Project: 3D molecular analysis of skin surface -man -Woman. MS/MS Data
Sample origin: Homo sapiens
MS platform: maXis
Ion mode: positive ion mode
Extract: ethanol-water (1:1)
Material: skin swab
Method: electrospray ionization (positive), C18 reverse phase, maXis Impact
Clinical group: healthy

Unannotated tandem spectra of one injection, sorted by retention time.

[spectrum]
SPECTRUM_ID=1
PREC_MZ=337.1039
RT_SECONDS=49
  151.0196, 220
  171.8985, 462
  213.8863, 340
  273.1058, 227
  281.1537, 144
  283.0056, 197
  286.7445, 204
  335.1703, 424
  337.1043, 999

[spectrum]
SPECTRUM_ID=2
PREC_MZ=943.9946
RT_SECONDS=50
  212.1666, 246
  260.9525, 292
  414.9910, 284
  417.6957, 46
  453.0422, 200
  460.8707, 377
  480.2335, 223
  538.3453, 215
  579.0800, 238
  723.0372, 184
  758.9443, 138
  796.1091, 323
  910.2052, 261
  943.9911, 999

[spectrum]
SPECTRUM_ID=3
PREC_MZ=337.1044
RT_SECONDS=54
  131.0041, 116
  149.8260, 99
  200.1286, 147
  205.1319, 113
  243.9851, 96
  260.9333, 130
  292.9899, 105
  302.2675, 105
  309.9352, 99
  311.0575, 96
  317.2308, 159
  335.1450, 159
  335.2140, 122
  337.1076, 999

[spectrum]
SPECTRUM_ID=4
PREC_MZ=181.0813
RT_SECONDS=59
  113.9630, 224
  115.0535, 307
  140.9641, 280
  141.9570, 999
  156.1351, 307
  157.9809, 203
  163.9375, 230
  165.0530, 280

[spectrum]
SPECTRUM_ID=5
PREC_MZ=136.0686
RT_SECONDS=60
  135.0524, 999
  136.0742, 805

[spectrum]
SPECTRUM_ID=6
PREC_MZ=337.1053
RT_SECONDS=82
  123.1080, 84
  166.1466, 126
  168.9263, 113
  169.0427, 96
  176.1388, 86
  221.0715, 109
  227.0927, 165
  239.1562, 106
  239.8061, 173
  244.9996, 106
  267.0711, 96
  292.0061, 111
  304.2986, 109
  337.1072, 999

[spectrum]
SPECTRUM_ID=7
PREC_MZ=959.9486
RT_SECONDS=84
  337.1007, 638
  575.0782, 595
  663.8412, 851
  716.0060, 574
  766.3812, 935
  798.1490, 723
  798.3458, 638
  812.8527, 574
  813.0797, 999
  904.9168, 808
  907.0255, 574
  919.7476, 680
  926.0359, 489
  957.9857, 787

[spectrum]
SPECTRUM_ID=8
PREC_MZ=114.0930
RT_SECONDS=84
  113.0660, 202
  114.0912, 999

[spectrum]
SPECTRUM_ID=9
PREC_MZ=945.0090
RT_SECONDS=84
  349.8036, 607
  362.8020, 881
  395.0410, 842
  488.9128, 960
  519.7459, 588
  532.2531, 646
  576.8599, 607
  623.2862, 881
  662.9031, 803
  663.9899, 803
  680.4564, 686
  705.3835, 666
  854.3973, 999
  942.7241, 725

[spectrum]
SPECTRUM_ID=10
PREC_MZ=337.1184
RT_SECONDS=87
  202.2120, 999
  219.0579, 666
  236.2686, 589
  245.8384, 999
  247.0476, 666
  263.0015, 973
  266.1775, 384
  293.9515, 154
  296.9621, 820
  335.1195, 769
  335.1924, 717

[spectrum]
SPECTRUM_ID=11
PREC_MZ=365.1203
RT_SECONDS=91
  82.9621, 739
  170.0066, 999
  227.0475, 899
  232.0744, 719
  281.1737, 879
  323.2391, 819
  329.1054, 779

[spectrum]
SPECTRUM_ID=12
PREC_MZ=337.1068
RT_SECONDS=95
  107.1230, 130
  151.1003, 121
  206.9832, 90
  214.0406, 90
  225.1114, 167
  231.0569, 136
  239.0330, 104
  244.9683, 92
  248.9343, 124
  295.1400, 118
  297.2329, 141
  335.1193, 92
  335.1841, 95
  337.1032, 999

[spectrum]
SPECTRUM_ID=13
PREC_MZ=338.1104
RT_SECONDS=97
  230.9812, 390
  257.9996, 487
  278.8291, 707
  293.0681, 682
  295.1912, 999
  336.2898, 585

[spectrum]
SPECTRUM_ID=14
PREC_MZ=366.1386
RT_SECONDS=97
  117.0840, 429
  183.0952, 634
  204.0130, 387
  212.0999, 440
  217.2234, 387
  238.0769, 494
  251.1215, 322
  253.2170, 322
  261.1100, 279
  299.1920, 258
  301.9041, 344
  317.7129, 397
  325.0129, 397
  366.1373, 999

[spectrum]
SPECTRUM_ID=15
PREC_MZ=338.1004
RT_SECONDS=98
  137.0290, 371
  142.1243, 516
  183.0899, 451
  226.1100, 467
  245.0027, 999
  254.2475, 661
  254.2760, 209
  262.9998, 806
  285.2805, 887
  293.0614, 564
  294.0503, 532
  313.1460, 419
  315.1038, 419
  338.1044, 887

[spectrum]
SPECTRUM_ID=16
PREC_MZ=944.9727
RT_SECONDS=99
  170.0586, 350
  328.1639, 330
  412.8773, 371
  467.2077, 299
  616.9324, 371
  622.6157, 237
  635.3292, 402
  828.5786, 206
  832.6226, 257
  941.6918, 515
  941.7895, 278
  944.9853, 999

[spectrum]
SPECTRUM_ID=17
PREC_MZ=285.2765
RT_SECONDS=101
  97.1044, 398
  99.8514, 389
  139.1105, 416
  145.1178, 453
  183.0603, 537
  189.9971, 416
  205.1947, 361
  215.1925, 361
  243.2272, 407
  245.0776, 361
  268.2598, 435
  283.0796, 370
  283.1455, 462
  285.2755, 999

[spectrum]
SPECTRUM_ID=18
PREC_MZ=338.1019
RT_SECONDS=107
  162.1026, 596
  166.1004, 419
  187.1246, 660
  216.0634, 322
  240.9447, 725
  255.7126, 97
  278.1815, 999
  323.0354, 612
  336.1221, 354

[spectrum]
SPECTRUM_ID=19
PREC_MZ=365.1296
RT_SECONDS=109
  117.0863, 584
  140.9688, 615
  189.1339, 999
  229.0676, 599
  272.8825, 492
  289.2510, 461
  307.0408, 584
  307.2745, 523
  325.2321, 492
  347.3290, 569
  351.2496, 430
  362.9995, 507

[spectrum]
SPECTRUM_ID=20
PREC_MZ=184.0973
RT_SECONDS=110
  97.9666, 279
  100.8723, 341
  124.0750, 349
  133.0234, 302
  138.1403, 256
  141.9575, 999
  143.9561, 349
  159.9696, 728

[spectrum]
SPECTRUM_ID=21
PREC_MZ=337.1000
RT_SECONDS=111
  132.8995, 165
  154.0901, 24
  219.1020, 157
  248.1687, 153
  251.2321, 222
  259.0750, 210
  264.9579, 145
  291.0376, 254
  333.8963, 121
  335.2142, 121
  337.1041, 999

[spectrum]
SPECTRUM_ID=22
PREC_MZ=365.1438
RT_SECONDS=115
  161.1385, 999
  193.0710, 638
  323.2214, 765
  324.1022, 553
  359.2510, 468
  363.2571, 786

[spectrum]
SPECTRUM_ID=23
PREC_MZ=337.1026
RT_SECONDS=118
  105.8967, 123
  151.0710, 86
  225.1084, 88
  226.9247, 97
  228.9831, 82
  240.7377, 117
  240.8859, 95
  245.0306, 104
  277.2097, 101
  294.9519, 115
  313.2023, 99
  315.0295, 121
  335.2687, 95
  337.1050, 999

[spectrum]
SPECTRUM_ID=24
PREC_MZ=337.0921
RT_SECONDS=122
  123.1103, 452
  131.0064, 630
  192.9301, 630
  208.1303, 520
  221.0242, 794
  227.1347, 479
  233.0824, 507
  244.9405, 370
  248.0622, 507
  272.8857, 534
  277.1071, 602
  318.9774, 712
  335.1927, 315
  335.2057, 999

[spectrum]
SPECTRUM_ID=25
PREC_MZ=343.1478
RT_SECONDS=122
  90.9160, 331
  163.0770, 999
  163.1840, 112
  164.0827, 271
  283.2604, 192
  296.8694, 205
  298.0709, 311
  313.1884, 324
  340.3427, 212
  341.2429, 251
  341.2907, 291

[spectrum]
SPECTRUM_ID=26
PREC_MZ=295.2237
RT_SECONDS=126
  145.8188, 279
  183.1059, 378
  201.0137, 342
  229.0707, 342
  239.2394, 243
  253.9875, 396
  256.0534, 297
  256.0757, 288
  257.2409, 999
  257.2497, 405
  257.2600, 666
  277.1735, 198
  279.2350, 333
  295.2223, 243

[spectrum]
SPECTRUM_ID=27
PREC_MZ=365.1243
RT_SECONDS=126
  150.9635, 703
  197.1160, 759
  199.0994, 722
  224.9055, 722
  241.0344, 944
  261.1006, 832
  270.1015, 888
  275.0832, 610
  280.0937, 574
  301.1508, 832
  319.1907, 999
  323.2788, 888
  335.2871, 888
  343.0358, 722

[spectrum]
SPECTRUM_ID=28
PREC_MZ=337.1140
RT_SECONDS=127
  114.1522, 245
  170.9866, 578
  256.0630, 613
  273.9455, 368
  291.8804, 999
  295.1949, 631

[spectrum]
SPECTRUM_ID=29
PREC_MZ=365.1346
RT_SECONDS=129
  167.0688, 116
  183.0817, 97
  198.7933, 77
  198.8971, 84
  243.0873, 80
  246.9129, 107
  279.0951, 97
  281.8617, 88
  285.0417, 84
  298.0183, 95
  305.1358, 73
  331.2610, 95
  339.8836, 92
  365.1353, 999

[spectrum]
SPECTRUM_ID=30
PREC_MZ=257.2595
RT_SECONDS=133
  101.0541, 892
  157.8482, 464
  163.0745, 732
  196.0554, 678
  201.1603, 607
  207.1378, 696
  209.1133, 624
  210.1738, 874
  211.8622, 500
  236.9205, 660
  237.2331, 999
  238.2366, 624
  239.1529, 839
  255.2353, 696

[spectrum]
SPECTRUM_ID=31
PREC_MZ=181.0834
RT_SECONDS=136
  97.9747, 255
  99.0455, 89
  105.9337, 134
  141.9597, 999
  147.0809, 255
  156.1399, 255
  159.9681, 274
  165.0888, 286
  181.0831, 305

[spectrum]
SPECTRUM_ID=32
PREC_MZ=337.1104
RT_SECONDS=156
  127.0748, 691
  181.1561, 999
  209.1884, 768
  223.0975, 768
  231.0390, 768
  235.1320, 787
  321.1996, 710
  335.1816, 500

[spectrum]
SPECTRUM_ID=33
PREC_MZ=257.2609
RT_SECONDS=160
  103.0751, 765
  111.0813, 843
  153.0937, 640
  167.1462, 609
  168.1461, 578
  209.0503, 999
  220.2704, 624
  224.2376, 843
  228.0717, 500
  229.1099, 562
  238.2216, 640
  240.0283, 624
  255.1594, 780
  255.2675, 515

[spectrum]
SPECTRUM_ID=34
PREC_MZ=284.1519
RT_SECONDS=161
  155.1768, 592
  224.0916, 474
  226.1582, 830
  243.1436, 559
  243.2274, 592
  244.0258, 745
  244.9781, 491
  257.0579, 796
  265.1429, 745
  265.2466, 525
  267.1365, 508
  274.1105, 999
  275.0999, 880
  282.2700, 491

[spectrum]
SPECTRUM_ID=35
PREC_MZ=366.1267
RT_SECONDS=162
  161.9431, 506
  162.0723, 599
  213.0955, 999
  223.0944, 346
  253.1095, 586
  255.8751, 333
  266.9834, 466
  306.3750, 346
  319.9450, 439
  345.0034, 333
  350.8581, 612

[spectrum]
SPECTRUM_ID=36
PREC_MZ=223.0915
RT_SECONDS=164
  89.9375, 165
  110.0662, 168
  182.0170, 199
  207.0979, 145
  219.0667, 191
  221.0787, 184
  221.1219, 165
  223.0925, 999

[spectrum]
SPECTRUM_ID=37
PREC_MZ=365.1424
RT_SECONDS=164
  140.9877, 740
  205.1006, 740
  211.0694, 930
  312.0026, 999
  363.1246, 723
  363.2043, 534

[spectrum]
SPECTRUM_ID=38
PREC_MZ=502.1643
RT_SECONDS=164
  181.0596, 684
  257.1406, 862
  265.1038, 506
  282.0692, 547
  283.9710, 712
  299.1544, 698
  363.0450, 520
  373.7950, 520
  408.1393, 493
  416.1477, 424
  426.2081, 794
  473.9260, 520
  499.1568, 657
  502.1604, 999

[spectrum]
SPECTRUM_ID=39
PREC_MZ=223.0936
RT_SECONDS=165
  109.1015, 221
  143.9645, 237
  147.0664, 243
  151.0711, 210
  153.0911, 298
  169.0531, 204
  184.9827, 226
  187.0811, 204
  197.1496, 270
  198.9590, 204
  207.0950, 226
  207.1449, 210
  221.1633, 304
  223.0963, 999

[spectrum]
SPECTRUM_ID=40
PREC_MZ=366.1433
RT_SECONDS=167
  185.0828, 999
  223.0854, 524
  243.0998, 414
  257.0862, 828
  269.0327, 390
  273.1092, 341
  278.0985, 560
  280.8269, 450
  307.0127, 463
  321.1136, 390
  323.2357, 475
  333.0022, 377
  344.9293, 694
  364.2099, 475

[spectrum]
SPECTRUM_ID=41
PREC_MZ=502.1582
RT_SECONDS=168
  146.9988, 795
  181.0435, 925
  182.9230, 795
  201.0588, 999
  225.0966, 869
  259.0679, 925
  262.1113, 887
  309.0703, 740
  369.1188, 703
  373.1218, 647
  402.2019, 814
  411.1241, 666
  457.9615, 666
  499.0919, 758

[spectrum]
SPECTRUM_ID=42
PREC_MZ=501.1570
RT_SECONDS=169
  137.0627, 105
  181.0488, 107
  193.0490, 93
  199.0657, 121
  242.0737, 87
  281.1378, 97
  281.1673, 101
  369.1112, 107
  389.9427, 103
  417.0210, 109
  441.0075, 95
  469.1673, 87
  495.1512, 103
  501.1566, 999

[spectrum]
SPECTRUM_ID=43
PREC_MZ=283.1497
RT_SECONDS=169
  87.9478, 262
  95.0827, 201
  111.1169, 273
  112.0166, 329
  138.9321, 340
  165.0913, 257
  181.1560, 206
  202.0987, 340
  237.1229, 223
  243.2302, 234
  244.9903, 223
  281.1388, 329
  281.1773, 201
  283.1502, 999

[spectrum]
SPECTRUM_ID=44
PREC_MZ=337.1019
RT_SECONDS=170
  206.0565, 360
  221.1100, 119
  223.0914, 203
  233.1736, 144
  283.0795, 152
  318.1284, 144
  326.0905, 182
  337.1043, 999

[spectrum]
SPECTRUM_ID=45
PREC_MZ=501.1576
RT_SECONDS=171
  117.9472, 114
  127.0973, 110
  177.1071, 130
  245.0745, 101
  281.1355, 112
  295.1334, 108
  305.0074, 99
  326.1301, 103
  332.1204, 106
  341.1525, 132
  366.1309, 103
  458.7031, 132
  499.1955, 128
  501.1584, 999

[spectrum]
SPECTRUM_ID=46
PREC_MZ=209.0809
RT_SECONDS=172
  93.0674, 307
  133.0648, 333
  136.0523, 273
  137.0920, 410
  146.8999, 401
  149.0572, 367
  151.1029, 444
  161.0983, 324
  168.9212, 333
  173.1352, 341
  194.0570, 341
  207.0922, 384
  207.1323, 350
  209.0780, 999

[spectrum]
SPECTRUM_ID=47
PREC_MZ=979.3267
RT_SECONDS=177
  85.9989, 264
  132.9959, 310
  194.9730, 287
  201.0080, 258
  337.0022, 241
  469.0381, 201
  471.1915, 230
  501.1565, 999
  502.1585, 620
  504.1515, 212
  516.9413, 253
  631.0823, 212
  765.1755, 201
  833.2318, 212

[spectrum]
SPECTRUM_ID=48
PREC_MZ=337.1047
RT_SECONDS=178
  131.0451, 306
  138.0935, 200
  142.1457, 231
  171.0802, 200
  211.9840, 250
  237.2301, 269
  271.8903, 206
  273.9354, 269
  308.3533, 206
  318.1460, 244
  318.9986, 293
  321.3134, 219
  335.1900, 293
  337.1044, 999

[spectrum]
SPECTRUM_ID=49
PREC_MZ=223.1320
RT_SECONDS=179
  95.0809, 256
  113.0978, 403
  123.0860, 248
  123.1161, 287
  150.1039, 341
  189.1285, 201
  190.0658, 217
  191.1072, 279
  206.1395, 364
  207.1418, 999
  216.9802, 93
  221.0794, 356

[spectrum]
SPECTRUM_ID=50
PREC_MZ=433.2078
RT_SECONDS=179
  209.0819, 302
  217.9106, 318
  247.0884, 248
  271.1428, 318
  281.1241, 364
  290.0980, 372
  349.1974, 256
  369.1458, 263
  377.1813, 256
  377.2277, 263
  397.1805, 310
  413.1447, 310
  415.2429, 325
  433.2057, 999

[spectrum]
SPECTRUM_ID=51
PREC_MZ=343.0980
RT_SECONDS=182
  150.0915, 199
  155.0724, 256
  163.0777, 617
  181.0523, 999
  199.0526, 199
  233.0579, 256
  279.0451, 277
  281.0135, 225
  282.0388, 204
  325.0898, 214
  325.1958, 235
  326.1049, 220
  327.0901, 204
  341.2389, 194

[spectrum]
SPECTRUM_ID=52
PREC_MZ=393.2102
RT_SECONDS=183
  110.9742, 139
  115.9304, 147
  207.0920, 213
  209.1254, 201
  219.1226, 213
  227.0537, 197
  251.1185, 147
  253.0999, 213
  280.1869, 209
  283.1598, 188
  327.9512, 172
  353.0460, 205
  361.9761, 147
  393.2116, 999

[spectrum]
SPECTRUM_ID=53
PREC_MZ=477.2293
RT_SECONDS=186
  145.0483, 176
  184.1093, 185
  203.0676, 185
  221.0804, 202
  221.1307, 264
  226.0891, 255
  235.1044, 246
  268.1554, 180
  283.1561, 176
  337.1593, 242
  411.1241, 242
  421.3486, 211
  457.0972, 216
  477.2314, 999

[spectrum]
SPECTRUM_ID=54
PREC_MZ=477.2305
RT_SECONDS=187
  115.1047, 93
  169.0686, 112
  182.0518, 97
  211.0693, 101
  251.0333, 119
  265.1036, 104
  279.1284, 112
  283.1531, 112
  320.1051, 108
  324.1488, 121
  391.2485, 101
  432.1949, 95
  457.2545, 86
  477.2295, 999

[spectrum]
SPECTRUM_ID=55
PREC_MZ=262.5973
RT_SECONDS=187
  95.0788, 661
  135.8967, 676
  146.0664, 720
  151.0710, 749
  156.0605, 720
  157.0641, 691
  161.0906, 837
  174.9864, 779
  184.0553, 764
  197.0628, 999
  218.0985, 882
  237.1137, 617
  242.0737, 749
  251.0838, 749

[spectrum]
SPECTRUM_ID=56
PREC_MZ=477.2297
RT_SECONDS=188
  209.1104, 203
  232.8909, 132
  237.1136, 132
  261.0843, 151
  279.1616, 149
  281.1438, 235
  295.1051, 157
  297.1490, 232
  305.1011, 130
  337.1160, 232
  372.1803, 157
  459.2897, 235
  460.2813, 216
  477.2299, 999

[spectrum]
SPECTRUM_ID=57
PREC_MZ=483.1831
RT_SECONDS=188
  137.0616, 144
  179.9978, 167
  181.0488, 311
  207.0605, 152
  239.0453, 179
  267.1393, 163
  279.1317, 160
  281.1004, 152
  283.1497, 190
  291.0613, 216
  331.0691, 175
  339.1172, 163
  481.2616, 452
  483.1859, 999

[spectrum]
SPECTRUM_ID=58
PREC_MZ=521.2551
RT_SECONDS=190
  102.0872, 415
  107.0839, 340
  197.0740, 306
  237.1136, 326
  289.0918, 347
  293.1499, 421
  307.2045, 374
  407.1705, 353
  434.1916, 353
  489.4807, 353
  498.9983, 598
  512.2724, 360
  519.1597, 612
  521.2540, 999

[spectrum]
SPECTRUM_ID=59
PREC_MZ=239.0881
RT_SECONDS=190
  111.0791, 140
  133.0601, 143
  166.0875, 135
  179.0735, 165
  199.0600, 149
  201.0587, 143
  209.0759, 138
  220.1107, 149
  223.1319, 149
  224.1360, 157
  225.0636, 140
  237.1161, 143
  237.1391, 146
  239.0895, 999

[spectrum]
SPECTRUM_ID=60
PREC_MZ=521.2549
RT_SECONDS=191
  129.9356, 180
  151.0710, 188
  172.8550, 216
  229.9117, 200
  278.0885, 188
  293.1431, 196
  295.1571, 172
  351.1114, 208
  352.0518, 184
  352.1340, 196
  375.1620, 200
  390.1352, 208
  489.4807, 172
  521.2584, 999
